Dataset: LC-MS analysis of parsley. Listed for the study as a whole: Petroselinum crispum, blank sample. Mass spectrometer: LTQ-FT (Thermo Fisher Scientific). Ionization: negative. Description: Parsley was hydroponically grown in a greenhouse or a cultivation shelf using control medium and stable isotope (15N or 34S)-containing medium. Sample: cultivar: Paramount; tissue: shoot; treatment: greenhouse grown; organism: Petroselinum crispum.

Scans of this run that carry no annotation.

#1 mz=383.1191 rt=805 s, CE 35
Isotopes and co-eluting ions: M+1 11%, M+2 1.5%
Ion m/z = 191.080
I(rel) = 100

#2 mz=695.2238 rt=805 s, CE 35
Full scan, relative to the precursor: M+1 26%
Ion m/z = 353.307 503.269
I(rel) = 21 100

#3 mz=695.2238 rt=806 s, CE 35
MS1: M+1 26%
Ion m/z = 355.280 504.063
I(rel) = 39 100

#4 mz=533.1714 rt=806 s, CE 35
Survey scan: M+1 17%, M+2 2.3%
Ion m/z = 191.025 192.041 193.023
I(rel) = 100 32 39

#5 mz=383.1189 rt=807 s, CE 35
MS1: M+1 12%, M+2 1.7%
Ion m/z = 191.062 192.078 272.862
I(rel) = 100 82 5

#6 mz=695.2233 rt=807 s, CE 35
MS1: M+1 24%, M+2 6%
Ion m/z = 421.548 503.218 504.430
I(rel) = 17 43 100

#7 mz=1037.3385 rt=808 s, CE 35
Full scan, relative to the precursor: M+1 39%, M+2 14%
Ion m/z = 534.230 755.804
I(rel) = 100 91

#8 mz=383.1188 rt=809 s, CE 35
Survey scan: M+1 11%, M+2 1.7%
Ion m/z = 191.052 192.112
I(rel) = 100 47

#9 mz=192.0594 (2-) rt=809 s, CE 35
Ion m/z = 84.941 86.953 92.996 109.060 110.914 126.974 154.952 170.982 172.985 174.075
I(rel) = 80 13 50 22 31 100 13 32 82 11

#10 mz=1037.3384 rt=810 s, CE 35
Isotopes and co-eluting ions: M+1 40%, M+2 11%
Ion m/z = 534.415 756.040 951.548
I(rel) = 100 42 42

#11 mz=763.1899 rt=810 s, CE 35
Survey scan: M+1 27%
Ion m/z = 258.983 533.419 571.536 573.111 665.565
I(rel) = 100 36 13 11 19

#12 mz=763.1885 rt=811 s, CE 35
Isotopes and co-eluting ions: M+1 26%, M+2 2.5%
Ion m/z = 259.158 261.158 421.184 504.457 533.195 556.950 571.132 573.315 665.242 744.900
I(rel) = 30 19 41 19 43 9 17 9 100 24

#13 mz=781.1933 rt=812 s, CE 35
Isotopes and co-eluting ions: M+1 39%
Ion m/z = 549.020 551.109 600.798 605.284 612.842 621.186 734.840
I(rel) = 100 27 27 44 71 27 81

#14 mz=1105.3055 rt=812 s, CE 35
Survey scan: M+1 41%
Ion m/z = 1065.981 1085.867
I(rel) = 17 100

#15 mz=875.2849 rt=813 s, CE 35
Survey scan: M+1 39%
Ion m/z = 372.225 405.203 647.137 779.539 832.300
I(rel) = 33 100 14 40 21

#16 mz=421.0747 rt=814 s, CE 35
Ion m/z = 191.057
I(rel) = 100

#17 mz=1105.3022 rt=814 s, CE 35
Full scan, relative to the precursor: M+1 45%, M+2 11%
Ion m/z = 743.919 763.252 793.744
I(rel) = 64 100 84

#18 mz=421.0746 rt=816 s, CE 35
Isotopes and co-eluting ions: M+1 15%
Ion m/z = 190.995
I(rel) = 100

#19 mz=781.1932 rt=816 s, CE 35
Ion m/z = 439.066 548.850 550.923 575.051 587.094 590.887 635.250 731.265 734.950 763.523
I(rel) = 25 36 100 87 29 18 46 44 99 69

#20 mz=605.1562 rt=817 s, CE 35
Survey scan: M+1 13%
Ion m/z = 379.245 397.257 429.189 439.106 457.214 471.375 511.160 529.173 543.137 587.165
I(rel) = 4 6 100 11 16 6 7 21 10 53

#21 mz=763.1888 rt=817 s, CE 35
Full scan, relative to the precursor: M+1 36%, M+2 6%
Ion m/z = 260.204 292.314 342.367 422.319 465.681 534.152 571.840 602.209 665.965 666.631
I(rel) = 48 28 28 52 28 100 50 65 57 33

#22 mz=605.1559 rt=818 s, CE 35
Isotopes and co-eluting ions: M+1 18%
Ion m/z = 379.151 397.246 429.113 439.170 457.136 471.184 511.204 529.200 543.262 587.135
I(rel) = 5 6 100 11 17 7 7 23 9 50

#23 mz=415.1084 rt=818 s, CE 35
Ion m/z = 152.922 191.021 193.136 283.008 303.012 318.248 334.837 355.296 395.189 397.176
I(rel) = 16 100 30 49 59 11 12 28 25 85

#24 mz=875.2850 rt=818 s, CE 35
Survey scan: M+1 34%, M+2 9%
Ion m/z = 372.429 421.289 493.125 647.077 659.321 685.175 748.674 758.385 832.413
I(rel) = 100 41 25 16 43 22 31 87 31

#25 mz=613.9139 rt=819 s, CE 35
Ion m/z = 403.124 421.110 422.203 594.982
I(rel) = 6 100 26 10

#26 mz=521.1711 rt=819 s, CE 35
Ion m/z = 179.137 291.036 385.273 502.930
I(rel) = 100 48 31 19

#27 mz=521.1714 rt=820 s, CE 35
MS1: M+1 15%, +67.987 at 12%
Ion m/z = 179.011 220.052 297.967 328.969 341.323 345.099 422.796 477.197 491.084 503.435
I(rel) = 100 6 12 4 8 4 9 16 5 16

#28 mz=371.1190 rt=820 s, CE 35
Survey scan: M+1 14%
Ion m/z = 113.021 131.159 175.164 178.996 284.157 327.309 339.168
I(rel) = 88 100 69 41 79 99 57

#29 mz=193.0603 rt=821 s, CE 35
Ion m/z = 84.939 85.988 94.037 111.983 126.931 128.010 129.050 172.012 174.032 175.037
I(rel) = 70 53 52 32 33 94 34 37 100 32

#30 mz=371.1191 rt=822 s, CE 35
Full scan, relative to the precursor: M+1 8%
Ion m/z = 112.908 140.950 191.099 284.978 290.961 295.297 321.085 327.340 339.011 353.098
I(rel) = 91 38 46 34 45 43 100 41 60 53

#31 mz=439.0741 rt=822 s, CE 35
Ion m/z = 179.230 191.148 248.933 259.174 264.969 277.027 341.213 393.465 403.122 421.172
I(rel) = 13 80 14 42 23 31 33 15 29 100

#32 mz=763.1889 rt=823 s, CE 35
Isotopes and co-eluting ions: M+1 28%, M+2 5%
Ion m/z = 421.004 422.294 511.952 534.380 572.129 575.150 618.513 628.475 666.393 720.204
I(rel) = 37 53 35 26 54 21 65 30 100 38

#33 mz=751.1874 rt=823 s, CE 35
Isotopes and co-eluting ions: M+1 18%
Ion m/z = 409.194 435.861 514.922 547.191 559.132 605.031 614.714 615.633 617.314 654.213
I(rel) = 40 27 35 27 100 45 37 32 52 37

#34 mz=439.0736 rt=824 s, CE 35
Ion m/z = 191.143 209.052 259.174 264.918 277.099 341.324 388.983 394.140 420.164 421.236
I(rel) = 56 60 12 37 24 10 15 12 11 100

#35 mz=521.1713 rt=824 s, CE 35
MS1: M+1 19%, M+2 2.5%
Ion m/z = 226.135 304.217 424.158 478.186
I(rel) = 30 15 100 64

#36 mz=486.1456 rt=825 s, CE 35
Ion m/z = 144.000 174.875 211.178 243.081 259.088 294.328 320.999 323.118 379.876 468.380
I(rel) = 100 23 7 8 14 18 20 6 9 45

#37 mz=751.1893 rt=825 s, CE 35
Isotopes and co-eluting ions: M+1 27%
Ion m/z = 244.052 399.128 409.322 498.582 533.175 559.361 567.118 690.072 691.464 733.122
I(rel) = 13 9 13 11 11 100 18 50 15 42

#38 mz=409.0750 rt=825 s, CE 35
Ion m/z = 160.912 179.058 191.116 276.222 277.163 308.125
I(rel) = 9 100 63 10 9 3

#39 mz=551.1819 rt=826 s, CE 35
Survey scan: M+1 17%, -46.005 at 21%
Ion m/z = 209.104 319.046 331.049 358.207 359.435 377.078 405.281 532.364
I(rel) = 100 4 3 4 9 4 10 6

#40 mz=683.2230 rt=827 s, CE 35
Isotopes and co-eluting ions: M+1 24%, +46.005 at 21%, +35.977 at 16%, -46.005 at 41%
Ion m/z = 209.031 271.965 308.064 341.260 503.224
I(rel) = 29 3 4 100 3

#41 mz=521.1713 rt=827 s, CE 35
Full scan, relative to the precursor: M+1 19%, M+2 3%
Ion m/z = 196.135 312.161 330.034 351.225 408.280 426.281 478.001 504.529
I(rel) = 38 33 100 78 44 28 36 38

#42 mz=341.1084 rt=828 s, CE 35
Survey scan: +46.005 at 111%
Ion m/z = 100.997 112.992 118.952 131.055 143.015 161.066 178.921 237.053 261.110 323.192
I(rel) = 6 23 16 6 43 28 100 86 32 32

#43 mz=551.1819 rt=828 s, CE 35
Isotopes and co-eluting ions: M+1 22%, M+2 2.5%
Ion m/z = 209.116
I(rel) = 100

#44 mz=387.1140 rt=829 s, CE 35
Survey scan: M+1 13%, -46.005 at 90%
Ion m/z = 153.812 338.771 341.132
I(rel) = 29 55 100

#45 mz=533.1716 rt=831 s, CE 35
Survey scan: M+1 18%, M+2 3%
Ion m/z = 191.006
I(rel) = 100

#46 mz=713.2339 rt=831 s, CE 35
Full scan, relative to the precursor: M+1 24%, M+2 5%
Ion m/z = 209.109 503.177
I(rel) = 100 58

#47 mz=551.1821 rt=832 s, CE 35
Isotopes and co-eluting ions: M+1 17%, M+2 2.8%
Ion m/z = 209.005
I(rel) = 100

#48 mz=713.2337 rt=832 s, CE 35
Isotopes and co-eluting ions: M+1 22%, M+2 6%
Ion m/z = 209.028 503.226
I(rel) = 100 59

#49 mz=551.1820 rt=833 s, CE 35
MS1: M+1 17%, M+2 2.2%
Ion m/z = 208.986
I(rel) = 100

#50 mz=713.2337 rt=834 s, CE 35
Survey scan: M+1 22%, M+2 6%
Ion m/z = 209.100 210.026 503.178 504.219 684.303
I(rel) = 100 24 23 28 14

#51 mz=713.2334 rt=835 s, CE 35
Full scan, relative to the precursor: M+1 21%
Ion m/z = 209.133 503.203 504.370
I(rel) = 100 54 12

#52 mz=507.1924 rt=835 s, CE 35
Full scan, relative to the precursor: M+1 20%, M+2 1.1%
Ion m/z = 209.153 247.048 299.925 346.254 417.112 419.883 445.033 459.542 463.323 476.984
I(rel) = 100 6 17 13 14 14 7 9 23 8

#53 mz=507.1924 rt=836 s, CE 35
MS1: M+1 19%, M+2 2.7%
Ion m/z = 208.967 331.150 346.013 371.094 378.319 386.972 448.204 489.364
I(rel) = 100 36 53 9 6 14 11 14

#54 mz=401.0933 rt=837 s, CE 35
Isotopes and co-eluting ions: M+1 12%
Ion m/z = 187.226 204.165 209.008 267.890 283.939 373.137 382.065
I(rel) = 25 15 100 32 18 23 16

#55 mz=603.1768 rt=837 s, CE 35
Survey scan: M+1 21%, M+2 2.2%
Ion m/z = 393.108 411.248 439.247 471.178 493.223 511.230 525.171 543.179 571.264
I(rel) = 4 10 3 43 4 3 24 100 5

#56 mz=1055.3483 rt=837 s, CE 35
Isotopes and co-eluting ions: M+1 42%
Ion m/z = 842.038 992.280 995.101 1011.378 1037.356
I(rel) = 26 100 28 51 93

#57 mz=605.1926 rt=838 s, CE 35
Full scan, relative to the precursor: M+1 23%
Ion m/z = 265.157 283.161 317.200 397.142 415.134 472.062 544.266 545.246 573.177 587.252
I(rel) = 13 13 8 8 17 5 8 5 100 5

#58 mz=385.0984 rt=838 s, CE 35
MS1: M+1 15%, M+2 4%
Ion m/z = 142.823 205.016 273.171 305.381 325.221 339.223 341.040 342.983 355.381 367.408
I(rel) = 31 28 48 33 100 15 26 31 29 63

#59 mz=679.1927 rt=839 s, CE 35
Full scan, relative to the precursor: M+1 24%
Ion m/z = 502.914 644.629
I(rel) = 100 92

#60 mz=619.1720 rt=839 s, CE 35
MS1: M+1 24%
Ion m/z = 411.144 429.124 453.180 471.215 525.155 543.287 569.221 575.306 587.174 601.214
I(rel) = 6 91 8 35 11 56 5 4 100 30

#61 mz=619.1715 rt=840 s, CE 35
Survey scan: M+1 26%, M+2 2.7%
Ion m/z = 411.219 429.205 453.154 471.134 525.159 543.276 569.220 575.299 587.209 601.227
I(rel) = 8 98 6 35 8 58 5 5 100 29

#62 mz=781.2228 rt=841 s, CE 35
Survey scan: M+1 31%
Ion m/z = 341.230 471.218 591.241 605.052 618.967 631.218 645.019 719.346 748.131 762.870
I(rel) = 33 49 51 84 64 48 22 38 100 63

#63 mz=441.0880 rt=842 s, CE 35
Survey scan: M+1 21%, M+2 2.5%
Ion m/z = 174.993 193.082 264.949 379.150 397.139
I(rel) = 66 27 15 92 100

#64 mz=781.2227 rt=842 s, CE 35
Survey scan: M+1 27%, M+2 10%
Ion m/z = 283.196 456.410 521.502 670.196 705.566 713.213 738.213 745.014 747.166 749.185
I(rel) = 35 25 49 27 68 42 25 41 41 100

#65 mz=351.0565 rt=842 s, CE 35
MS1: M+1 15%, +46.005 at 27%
Ion m/z = 133.067 144.050 192.968 230.938 255.010 268.017 281.092 308.347 319.008 333.191
I(rel) = 39 28 66 32 32 27 100 29 76 33

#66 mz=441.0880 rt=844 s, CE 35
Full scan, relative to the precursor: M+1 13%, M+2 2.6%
Ion m/z = 175.074 193.031 235.153 265.102 305.216 352.952 379.068 397.206 423.140
I(rel) = 33 22 4 3 4 4 86 100 5

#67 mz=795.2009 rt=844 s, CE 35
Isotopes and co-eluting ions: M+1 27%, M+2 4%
Ion m/z = 473.398 487.258 632.709 633.377 661.311 705.212 730.822 735.304 763.395 777.415
I(rel) = 78 42 68 100 42 50 52 65 57 79

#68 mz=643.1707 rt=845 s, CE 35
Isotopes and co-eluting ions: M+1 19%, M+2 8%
Ion m/z = 303.112 321.026 437.017 479.225 497.169 539.108 625.131
I(rel) = 11 8 3 20 9 33 100

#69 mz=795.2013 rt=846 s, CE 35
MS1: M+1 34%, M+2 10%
Ion m/z = 291.127 303.142 305.275 383.069 487.944 627.369 660.914 719.204 735.286 763.107
I(rel) = 72 55 59 54 82 55 61 71 100 71

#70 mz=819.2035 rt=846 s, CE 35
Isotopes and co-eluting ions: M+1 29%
Ion m/z = 390.855 605.323 627.138 643.272 721.214 775.165
I(rel) = 4 100 3 9 3 3

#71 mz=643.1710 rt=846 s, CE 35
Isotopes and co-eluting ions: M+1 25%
Ion m/z = 303.114 321.029 479.197 497.142 539.160 625.221
I(rel) = 9 6 22 12 34 100

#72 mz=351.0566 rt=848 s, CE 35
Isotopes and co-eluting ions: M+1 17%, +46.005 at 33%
Ion m/z = 158.999 173.060 193.044 235.122 252.089 252.884 257.082 291.043 319.075 333.297
I(rel) = 24 54 30 68 37 26 28 55 39 100

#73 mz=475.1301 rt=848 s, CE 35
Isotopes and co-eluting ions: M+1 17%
Ion m/z = 208.986 261.098 280.723 299.145 337.063 339.214 385.246 438.897 456.417 457.207
I(rel) = 8 8 8 100 11 6 31 7 24 25

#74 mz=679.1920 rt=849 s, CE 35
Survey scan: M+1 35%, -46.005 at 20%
Ion m/z = 337.216 465.290 469.038 503.162 577.505 616.032 617.244 634.500 646.395 660.963
I(rel) = 25 18 25 100 16 27 38 26 20 38

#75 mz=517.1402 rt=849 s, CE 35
Ion m/z = 174.966 281.948 293.182 328.299 337.230 341.051 455.178 469.178 486.428 499.171
I(rel) = 100 9 10 11 12 39 10 8 13 45

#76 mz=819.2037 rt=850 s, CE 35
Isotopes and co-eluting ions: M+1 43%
Ion m/z = 337.342 477.094 596.977 605.209 629.417 643.344 646.301 647.126 721.270 801.518
I(rel) = 7 9 8 100 6 17 13 22 8 8

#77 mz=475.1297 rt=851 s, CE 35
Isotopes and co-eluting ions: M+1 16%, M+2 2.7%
Ion m/z = 261.103 280.213 299.164 350.282 385.081 430.665 438.832 455.515 456.323 457.273
I(rel) = 20 15 100 17 93 15 17 25 84 84

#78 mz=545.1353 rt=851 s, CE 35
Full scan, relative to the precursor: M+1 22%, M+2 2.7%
Ion m/z = 203.092 369.059 501.181 526.270 527.104
I(rel) = 100 4 4 5 8

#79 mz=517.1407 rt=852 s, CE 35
Ion m/z = 175.019 191.069 307.358 336.067 337.372 341.142 382.301 397.199 481.053 499.092
I(rel) = 97 19 52 37 42 36 19 26 27 100

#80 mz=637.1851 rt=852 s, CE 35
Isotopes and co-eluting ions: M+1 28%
Ion m/z = 295.172 336.985
I(rel) = 100 14

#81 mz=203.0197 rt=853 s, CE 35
Ion m/z = 68.995 72.948 87.015 97.002 112.938 115.064 129.024 141.014 158.987 184.952
I(rel) = 50 11 13 100 4 46 11 84 11 18

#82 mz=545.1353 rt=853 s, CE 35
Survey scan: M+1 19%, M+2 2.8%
Ion m/z = 203.048 527.163
I(rel) = 100 10

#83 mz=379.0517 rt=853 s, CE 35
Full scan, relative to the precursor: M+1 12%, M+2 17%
Ion m/z = 133.002 192.925 205.221 219.025 305.045 319.024 334.934 341.181 344.957 361.108
I(rel) = 5 19 9 5 7 100 7 63 5 6

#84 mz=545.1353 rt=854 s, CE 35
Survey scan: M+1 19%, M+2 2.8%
Ion m/z = 203.096 203.986 317.769 336.304 369.004 447.986 485.139 527.373 528.132 528.811
I(rel) = 100 62 21 19 20 18 18 26 32 21

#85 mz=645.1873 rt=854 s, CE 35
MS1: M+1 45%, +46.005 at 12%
Ion m/z = 435.201 441.047 453.136 473.284 513.239 567.236 585.148 603.320 613.222 627.108
I(rel) = 4 4 15 3 43 29 100 8 3 5

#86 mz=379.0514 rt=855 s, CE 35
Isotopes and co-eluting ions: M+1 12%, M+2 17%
Ion m/z = 133.011 205.106 240.984 259.083 304.999 318.916 341.059 343.233 344.128 361.075
I(rel) = 8 9 9 16 12 100 45 9 10 35

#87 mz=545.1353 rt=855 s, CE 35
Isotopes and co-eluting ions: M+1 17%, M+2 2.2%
Ion m/z = 203.106 204.121 319.119 341.966 459.065 483.357 502.118 503.233 528.455 529.261
I(rel) = 89 100 26 22 33 19 22 17 56 17

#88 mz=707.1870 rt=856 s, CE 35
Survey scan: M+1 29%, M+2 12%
Ion m/z = 203.006 336.801 364.975 368.777 502.979 543.240 572.959 629.214 663.073 688.412
I(rel) = 100 6 8 8 6 6 18 6 11 6

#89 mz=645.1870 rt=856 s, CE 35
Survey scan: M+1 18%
Ion m/z = 440.969 453.246 513.181 567.290 585.283 603.256 613.236 627.248
I(rel) = 7 11 32 25 100 8 4 5

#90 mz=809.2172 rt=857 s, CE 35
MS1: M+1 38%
Ion m/z = 442.362 466.919 633.127 682.259 686.446 720.791 735.323 765.322 777.547 791.406
I(rel) = 10 100 16 14 9 9 8 12 4 28

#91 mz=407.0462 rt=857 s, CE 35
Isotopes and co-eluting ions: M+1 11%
Ion m/z = 202.929 271.896 273.215 289.213 301.198 307.275 319.229 347.225 372.889 388.978
I(rel) = 78 25 61 31 47 32 26 29 99 100

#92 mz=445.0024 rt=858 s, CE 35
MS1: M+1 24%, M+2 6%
Ion m/z = 203.005
I(rel) = 100

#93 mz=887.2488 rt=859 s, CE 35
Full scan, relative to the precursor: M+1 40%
Ion m/z = 645.314 682.962 755.410
I(rel) = 100 14 5

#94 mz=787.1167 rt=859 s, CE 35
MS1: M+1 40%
Ion m/z = 426.973 445.031 465.362 490.747 520.849 606.610 624.985 682.889 725.214 751.347
I(rel) = 40 100 11 7 13 6 8 13 6 7

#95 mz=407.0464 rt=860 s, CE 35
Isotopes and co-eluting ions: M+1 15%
Ion m/z = 153.061 203.237 256.761 302.943 307.320 327.042 329.195 345.762 377.138 389.008
I(rel) = 15 10 9 12 17 23 9 42 18 100

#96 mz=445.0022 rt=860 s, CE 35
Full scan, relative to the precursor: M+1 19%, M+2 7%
Ion m/z = 203.029
I(rel) = 100

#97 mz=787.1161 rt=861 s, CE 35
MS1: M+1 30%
Ion m/z = 382.940 427.060 445.066 517.366 521.032 539.095 623.393 683.073 697.305 743.109
I(rel) = 13 43 100 13 34 13 8 12 6 8

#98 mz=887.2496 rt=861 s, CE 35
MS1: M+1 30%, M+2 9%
Ion m/z = 645.260 683.151
I(rel) = 100 5

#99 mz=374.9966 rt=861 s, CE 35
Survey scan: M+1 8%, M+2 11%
Ion m/z = 132.941 202.990 241.032 356.921
I(rel) = 17 100 9 5

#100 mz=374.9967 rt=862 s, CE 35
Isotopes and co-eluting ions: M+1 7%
Ion m/z = 132.954 203.083 240.943
I(rel) = 17 100 7

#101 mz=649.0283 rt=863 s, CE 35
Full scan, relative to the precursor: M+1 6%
Ion m/z = 265.097 398.206 426.962 445.117 515.037 588.280 589.298 606.292 607.199 616.252
I(rel) = 20 18 17 37 17 72 27 100 18 72

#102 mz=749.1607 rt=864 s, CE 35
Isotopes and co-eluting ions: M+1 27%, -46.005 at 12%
Ion m/z = 441.748 483.121 489.248 500.877 516.202 544.798 599.184 613.124 648.194 729.501
I(rel) = 22 100 21 15 27 51 17 17 14 17

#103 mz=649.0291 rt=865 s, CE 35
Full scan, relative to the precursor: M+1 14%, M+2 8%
Ion m/z = 265.292 283.202 427.112 445.159 587.524 588.370 606.346 607.332 616.206 631.120
I(rel) = 26 21 24 56 33 49 100 28 66 22

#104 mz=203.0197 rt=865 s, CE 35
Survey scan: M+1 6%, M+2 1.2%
Ion m/z = 68.928 72.987 86.990 97.036 111.071 114.977 128.922 141.041 158.995 184.981
I(rel) = 48 11 16 100 6 30 9 90 12 20

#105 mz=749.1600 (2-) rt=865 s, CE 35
Ion m/z = 241.152 421.044 482.916 544.570 545.174 577.251 648.308 651.268 677.010 730.820
I(rel) = 13 17 63 42 100 17 51 19 13 25

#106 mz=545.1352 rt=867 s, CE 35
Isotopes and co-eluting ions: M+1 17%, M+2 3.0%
Ion m/z = 203.105 204.060 205.031 375.046 385.164 413.059 431.245 457.069 459.233 527.946
I(rel) = 16 25 26 24 7 100 19 9 12 10

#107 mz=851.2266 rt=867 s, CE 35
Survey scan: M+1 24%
Ion m/z = 346.127 520.062 551.070 647.066 659.239
I(rel) = 51 61 78 76 100

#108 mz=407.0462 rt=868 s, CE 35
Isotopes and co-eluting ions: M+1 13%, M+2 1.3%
Ion m/z = 203.063 246.068 268.050 272.100 273.124 285.072 317.955 360.176 371.079 388.210
I(rel) = 23 21 21 100 25 24 71 23 26 37

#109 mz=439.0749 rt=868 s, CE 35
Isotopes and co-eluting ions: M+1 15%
Ion m/z = 259.049 286.747 305.052 306.251 307.328 351.049 376.710 391.291 394.859 420.879
I(rel) = 49 20 100 19 14 25 20 17 23 40

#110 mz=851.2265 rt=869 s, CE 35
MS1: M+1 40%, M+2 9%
Ion m/z = 467.082 496.745 509.246 609.301 647.048 705.023
I(rel) = 55 50 46 100 91 91

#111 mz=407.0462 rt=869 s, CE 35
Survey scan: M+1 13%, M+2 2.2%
Ion m/z = 178.914 204.072 254.012 273.147 274.124 301.974 318.271 333.019 348.219 390.081
I(rel) = 18 100 49 17 24 20 22 17 16 46

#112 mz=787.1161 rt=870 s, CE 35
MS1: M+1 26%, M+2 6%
Ion m/z = 426.764 427.956 444.737 446.100 480.106 530.960 584.065 613.509 743.719 769.990
I(rel) = 33 40 23 100 20 41 47 49 56 34

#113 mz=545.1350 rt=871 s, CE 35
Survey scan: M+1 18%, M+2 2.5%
Ion m/z = 203.069 204.087 205.062 305.086 323.222 403.028 411.334 413.072 443.051 457.097
I(rel) = 40 18 19 8 8 7 10 100 8 18

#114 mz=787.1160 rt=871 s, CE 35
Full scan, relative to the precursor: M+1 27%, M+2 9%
Ion m/z = 301.332 315.099 426.979 445.028 446.135 469.991 540.538 584.134 683.632 770.182
I(rel) = 15 16 18 42 100 14 10 13 9 9

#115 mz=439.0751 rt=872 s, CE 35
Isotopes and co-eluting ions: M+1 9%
Ion m/z = 161.025 253.927 258.971 305.109 329.067 341.169 351.086 407.078 420.435 421.394
I(rel) = 41 36 76 100 56 51 61 38 32 31

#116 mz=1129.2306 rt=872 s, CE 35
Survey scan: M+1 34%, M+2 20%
Ion m/z = 646.778 1051.252
I(rel) = 100 78

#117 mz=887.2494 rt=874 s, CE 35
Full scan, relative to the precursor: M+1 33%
Ion m/z = 540.451 585.826 605.793 645.230 646.194 646.804 665.854 684.118 684.812
I(rel) = 14 35 29 97 100 11 8 5 17

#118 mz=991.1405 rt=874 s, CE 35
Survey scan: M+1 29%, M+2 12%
Ion m/z = 741.739 857.312 947.189
I(rel) = 34 100 73
